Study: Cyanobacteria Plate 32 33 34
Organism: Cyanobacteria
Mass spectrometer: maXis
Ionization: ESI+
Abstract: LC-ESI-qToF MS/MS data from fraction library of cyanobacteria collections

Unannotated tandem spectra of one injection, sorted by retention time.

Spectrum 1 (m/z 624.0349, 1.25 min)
BEGIN PEAKS
1. 622.030/100
2. 558.020/7
3. 540.001/11
4. 475.991/3
5. 455.988/4
6. 413.975/5
7. 393.975/6
8. 352.947/3
9. 351.961/5
10. 331.955/4
11. 329.970/3
12. 269.932/4
END PEAKS

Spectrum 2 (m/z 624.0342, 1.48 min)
BEGIN PEAKS
1. 624.027/6
2. 622.028/100
3. 558.013/9
4. 541.000/5
5. 540.008/10
6. 477.986/11
7. 475.992/15
8. 455.989/6
9. 415.979/4
10. 413.980/6
11. 393.966/11
12. 351.959/4
13. 331.959/4
14. 289.942/4
15. 287.947/4
16. 274.927/4
17. 248.983/4
18. 204.977/4
19. 125.993/7
END PEAKS

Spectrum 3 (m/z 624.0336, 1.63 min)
BEGIN PEAKS
1. 624.029/5
2. 622.029/100
3. 558.018/4
4. 540.005/13
5. 477.988/13
6. 475.990/5
7. 457.983/5
8. 455.989/4
9. 415.969/5
10. 413.977/3
11. 393.971/8
12. 391.981/3
13. 351.961/5
14. 331.953/5
15. 292.921/4
16. 289.945/4
17. 246.979/3
18. 245.934/3
END PEAKS

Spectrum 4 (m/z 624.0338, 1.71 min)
BEGIN PEAKS
1. 624.036/5
2. 622.125/3
3. 622.030/100
4. 558.014/4
5. 540.004/16
6. 477.994/3
7. 475.992/4
8. 455.981/5
9. 413.978/5
10. 393.972/8
11. 331.949/3
12. 311.948/4
END PEAKS

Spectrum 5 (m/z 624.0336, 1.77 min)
BEGIN PEAKS
1. 624.035/3
2. 622.029/100
3. 558.014/6
4. 540.003/16
5. 477.985/7
6. 475.986/4
7. 455.993/7
8. 413.974/5
9. 393.970/8
10. 351.961/4
11. 331.948/4
12. 311.953/3
13. 311.000/3
14. 291.940/3
15. 290.922/5
16. 289.945/4
17. 287.946/3
18. 186.965/4
END PEAKS

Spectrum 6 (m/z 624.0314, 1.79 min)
BEGIN PEAKS
1. 622.029/100
2. 559.021/3
3. 558.021/7
4. 540.006/13
5. 477.990/7
6. 475.989/5
7. 455.987/6
8. 413.978/6
9. 393.968/12
10. 351.962/6
11. 333.946/3
12. 331.952/5
13. 291.933/3
14. 290.923/4
15. 289.942/5
16. 288.934/3
17. 250.912/4
END PEAKS

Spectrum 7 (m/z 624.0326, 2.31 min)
BEGIN PEAKS
1. 624.036/5
2. 622.028/100
3. 558.017/7
4. 540.009/11
5. 477.990/6
6. 475.991/6
7. 455.988/10
8. 393.969/6
9. 287.948/3
10. 167.939/3
END PEAKS

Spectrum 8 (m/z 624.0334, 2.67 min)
BEGIN PEAKS
1. 622.029/100
2. 558.016/8
3. 540.005/14
4. 477.988/8
5. 475.994/7
6. 455.980/3
7. 413.974/4
8. 393.970/13
9. 353.955/3
10. 351.957/4
11. 292.924/3
12. 290.920/3
13. 289.941/4
END PEAKS

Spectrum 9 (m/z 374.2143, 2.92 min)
BEGIN PEAKS
1. 374.214/100
2. 372.161/6
3. 345.148/4
4. 343.196/8
5. 324.180/9
6. 269.125/4
7. 256.112/6
8. 255.105/7
9. 254.110/5
10. 230.100/15
11. 220.079/8
12. 217.091/4
13. 216.086/11
14. 209.114/13
15. 205.085/5
16. 204.086/6
17. 203.075/8
18. 194.063/4
19. 193.084/6
20. 180.086/9
21. 180.050/8
22. 179.083/6
23. 178.072/8
24. 174.036/6
25. 171.115/7
26. 169.098/6
27. 167.072/8
28. 166.070/5
29. 162.037/5
30. 157.098/4
31. 149.099/7
32. 147.028/4
33. 145.098/6
34. 140.050/7
35. 135.080/6
36. 128.063/5
END PEAKS

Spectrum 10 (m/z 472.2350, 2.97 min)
BEGIN PEAKS
1. 472.236/100
2. 470.214/7
3. 406.254/6
4. 406.205/10
5. 403.191/7
6. 402.194/21
7. 390.259/6
8. 371.155/7
9. 306.213/10
10. 305.208/48
11. 292.198/9
12. 291.196/14
13. 197.136/9
14. 167.071/7
15. 164.113/5
16. 155.068/8
17. 152.056/5
END PEAKS

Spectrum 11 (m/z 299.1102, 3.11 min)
BEGIN PEAKS
1. 299.111/100
2. 257.245/17
3. 243.047/8
4. 225.079/9
5. 221.113/7
6. 197.040/5
7. 180.979/5
8. 163.110/8
9. 157.104/8
10. 131.085/10
END PEAKS

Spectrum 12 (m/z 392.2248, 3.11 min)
BEGIN PEAKS
1. 392.225/100
2. 390.208/50
3. 377.228/9
4. 376.221/7
5. 375.223/8
6. 374.217/22
7. 373.199/4
8. 372.201/16
9. 360.195/12
10. 340.180/7
11. 327.175/6
12. 313.190/5
13. 281.229/4
14. 274.104/4
15. 268.138/4
16. 224.115/5
17. 220.130/5
18. 209.013/8
19. 207.105/4
20. 177.088/5
21. 175.071/4
22. 163.064/6
23. 161.097/4
24. 150.034/6
25. 149.023/12
26. 140.051/12
27. 137.038/4
28. 105.070/6
29. 99.024/13
30. 97.011/19
END PEAKS

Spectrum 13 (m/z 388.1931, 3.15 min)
BEGIN PEAKS
1. 388.194/100
2. 343.195/3
3. 340.170/5
4. 333.136/2
5. 332.127/6
6. 275.112/2
7. 203.086/3
8. 195.107/3
9. 193.090/3
10. 184.086/2
11. 180.082/3
12. 171.119/2
13. 166.066/4
14. 157.100/3
15. 149.025/4
16. 141.071/4
17. 141.040/3
18. 140.053/7
19. 137.042/3
20. 135.075/2
21. 133.065/2
22. 131.084/3
23. 119.090/2
24. 109.064/3
25. 105.069/8
26. 97.010/8
END PEAKS

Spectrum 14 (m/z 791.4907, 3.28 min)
BEGIN PEAKS
1. 523.251/7
2. 449.215/6
3. 409.237/5
4. 408.242/39
5. 407.307/7
6. 407.241/100
7. 390.241/10
8. 389.229/5
9. 365.190/8
10. 364.189/5
11. 363.180/9
12. 347.395/6
13. 347.222/7
14. 333.202/8
15. 317.179/5
16. 257.150/4
17. 163.076/4
END PEAKS

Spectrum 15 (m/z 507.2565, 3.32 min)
BEGIN PEAKS
1. 507.259/100
2. 505.239/8
3. 451.227/9
4. 396.285/6
5. 373.191/8
6. 345.204/7
7. 311.194/6
8. 191.064/8
END PEAKS

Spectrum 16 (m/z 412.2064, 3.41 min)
BEGIN PEAKS
1. 412.204/14
2. 395.174/4
3. 394.184/5
4. 393.184/7
5. 392.178/18
6. 378.235/13
7. 377.234/21
8. 376.231/100
9. 359.221/6
10. 358.219/12
11. 335.177/6
12. 314.177/6
13. 274.169/4
14. 263.152/6
15. 235.086/6
16. 211.069/5
17. 183.089/4
18. 169.098/7
19. 163.111/5
20. 145.098/4
21. 140.053/5
22. 129.073/8
23. 128.066/5
24. 105.071/4
25. 91.054/4
END PEAKS

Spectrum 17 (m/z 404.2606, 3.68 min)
BEGIN PEAKS
1. 404.261/100
2. 402.245/5
3. 402.190/5
4. 386.254/5
5. 384.232/4
6. 373.241/6
7. 224.108/7
8. 169.099/6
9. 166.065/5
10. 153.057/4
11. 151.054/6
12. 145.100/7
13. 142.077/4
14. 141.071/4
15. 131.088/7
16. 117.071/4
17. 105.071/7
END PEAKS

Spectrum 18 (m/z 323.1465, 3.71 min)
BEGIN PEAKS
1. 323.147/100
2. 321.195/4
3. 251.124/8
4. 147.113/5
END PEAKS

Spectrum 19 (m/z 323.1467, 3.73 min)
BEGIN PEAKS
1. 323.145/100
2. 251.125/8
3. 165.095/3
END PEAKS

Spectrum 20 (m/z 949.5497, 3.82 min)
BEGIN PEAKS
1. 495.281/11
2. 494.278/37
3. 493.276/100
4. 479.260/35
5. 393.188/4
6. 359.212/6
END PEAKS

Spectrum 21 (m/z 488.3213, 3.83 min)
BEGIN PEAKS
1. 455.289/9
2. 454.289/29
3. 453.354/5
4. 453.283/100
5. 436.276/5
6. 435.278/6
7. 354.199/6
8. 353.193/16
9. 320.228/5
10. 319.226/15
11. 307.153/6
12. 283.116/5
13. 239.202/4
14. 237.145/6
15. 227.090/8
16. 223.194/8
17. 222.193/16
18. 221.189/90
19. 221.115/4
20. 207.173/4
21. 203.177/4
22. 193.198/6
23. 191.141/5
24. 179.102/7
25. 167.143/6
26. 165.129/6
27. 151.147/4
28. 139.111/19
29. 139.077/7
30. 137.093/9
31. 124.082/5
32. 123.081/7
33. 121.100/5
34. 109.101/4
35. 109.064/6
36. 99.043/5
END PEAKS

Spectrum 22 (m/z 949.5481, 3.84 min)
BEGIN PEAKS
1. 495.276/7
2. 494.278/22
3. 493.277/100
4. 481.266/7
5. 480.264/6
6. 479.260/21
7. 478.210/4
8. 393.187/4
END PEAKS

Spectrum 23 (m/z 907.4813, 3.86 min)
BEGIN PEAKS
1. 495.282/8
2. 494.281/35
3. 493.277/100
4. 438.197/5
5. 437.194/16
END PEAKS

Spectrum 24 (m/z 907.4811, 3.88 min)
BEGIN PEAKS
1. 495.281/8
2. 494.280/34
3. 493.277/100
4. 438.196/7
5. 437.192/28
6. 393.189/6
END PEAKS

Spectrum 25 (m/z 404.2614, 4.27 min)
BEGIN PEAKS
1. 404.261/100
2. 388.187/3
3. 372.233/3
4. 325.198/10
5. 304.171/3
6. 187.069/10
7. 178.062/3
8. 170.061/5
9. 156.092/5
10. 153.057/6
11. 152.047/3
12. 151.035/3
13. 143.083/7
14. 140.052/8
15. 135.080/3
16. 129.069/4
17. 126.051/3
18. 119.084/5
19. 115.058/5
20. 105.069/5
21. 91.054/4
END PEAKS

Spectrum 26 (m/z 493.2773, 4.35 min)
BEGIN PEAKS
1. 493.275/100
2. 491.263/10
3. 475.265/4
4. 393.191/9
5. 359.220/9
END PEAKS

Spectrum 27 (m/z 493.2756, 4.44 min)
BEGIN PEAKS
1. 493.278/100
2. 491.258/30
3. 458.255/8
4. 457.258/14
5. 413.275/6
6. 330.143/8
7. 267.081/6
8. 248.108/7
9. 234.111/8
10. 230.098/5
11. 228.095/7
12. 221.078/6
13. 205.089/8
14. 202.077/6
15. 192.086/19
16. 186.123/6
17. 168.047/8
18. 160.115/6
19. 146.116/10
20. 145.100/9
21. 133.102/6
22. 100.109/15
23. 99.026/5
END PEAKS

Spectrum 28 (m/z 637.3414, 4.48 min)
BEGIN PEAKS
1. 347.151/6
2. 332.192/18
3. 331.188/100
4. 329.228/4
5. 329.169/3
6. 328.224/10
7. 314.184/5
8. 313.177/13
9. 285.144/5
10. 245.115/8
11. 236.101/4
12. 233.114/4
13. 221.115/5
14. 205.081/3
15. 204.111/20
16. 203.102/3
17. 133.061/3
END PEAKS

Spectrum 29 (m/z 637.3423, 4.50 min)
BEGIN PEAKS
1. 332.191/14
2. 331.188/100
3. 328.226/5
4. 314.181/4
5. 313.177/19
6. 246.117/5
7. 245.114/49
8. 204.111/6
9. 190.094/3
10. 173.094/5
11. 164.079/5
12. 121.026/5
END PEAKS

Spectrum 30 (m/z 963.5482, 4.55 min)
BEGIN PEAKS
1. 655.332/5
2. 638.344/7
3. 637.339/13
4. 539.266/11
5. 499.233/6
6. 459.195/5
7. 381.156/5
8. 366.167/12
9. 365.164/30
10. 350.154/6
11. 348.157/18
12. 347.213/5
13. 347.152/100
14. 335.159/8
15. 331.151/7
16. 330.144/20
17. 329.141/64
18. 313.142/7
19. 312.137/5
20. 311.122/5
21. 307.121/5
22. 279.084/6
23. 267.089/18
24. 265.075/8
25. 259.093/5
26. 249.078/10
27. 245.069/18
28. 243.049/5
29. 239.058/5
30. 235.066/5
31. 227.059/25
32. 223.056/5
33. 222.028/5
34. 209.049/19
35. 208.040/5
36. 197.044/5
END PEAKS
